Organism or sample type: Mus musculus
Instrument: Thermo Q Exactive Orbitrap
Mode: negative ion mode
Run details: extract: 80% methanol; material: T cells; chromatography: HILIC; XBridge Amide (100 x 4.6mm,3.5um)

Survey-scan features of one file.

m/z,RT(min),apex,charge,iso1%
537.0160,12.52,3.9e5,-,-
822.0103,12.52,3.1e5,-,-
223.0347,12.52,2.9e5,-,-
575.4963,12.52,1.9e5,-,-
493.9938,12.52,1.4e5,-,-
89.0292,12.52,1.1e5,-,-
226.0279,12.52,1.0e5,-,-
140.9742,12.55,4.1e5,-,-
563.0140,12.55,3.2e5,2,37
739.5046,12.55,1.9e5,-,-
222.9280,12.55,1.6e5,-,-
891.0314,12.55,1.5e5,-,-
472.0370,12.55,1.3e5,-,-
785.0234,12.55,1.3e5,-,-
768.5283,12.58,3.3e5,2,46
222.9328,12.58,2.2e5,-,-
208.0826,12.58,1.5e5,-,-
140.9877,12.58,1.2e5,-,-
387.0526,12.61,2.9e5,-,-
223.1084,12.61,2.6e5,-,-
223.0384,12.61,1.8e5,-,-
540.1025,12.63,1.7e5,-,-
668.9798,12.63,1.4e5,-,-
635.0168,12.66,3.5e5,1,25
745.0526,12.66,1.8e5,-,-
757.0489,12.66,1.6e5,-,-
735.0095,12.66,1.4e5,-,-
551.0754,12.66,1.3e5,-,-
717.0205,12.66,1.3e5,-,-
182.0129,12.66,1.1e5,-,-
754.9808,12.66,8.0e4,-,-
591.0254,12.69,3.3e5,-,-
387.0004,12.69,3.3e5,-,-
82.0034,12.69,3.2e5,-,-
740.0057,12.69,3.0e5,-,-
471.0085,12.69,2.4e5,-,-
791.9875,12.69,2.2e5,-,-
468.9946,12.69,2.1e5,-,-
663.0479,12.69,1.9e5,-,-
304.8785,12.69,1.5e5,-,-
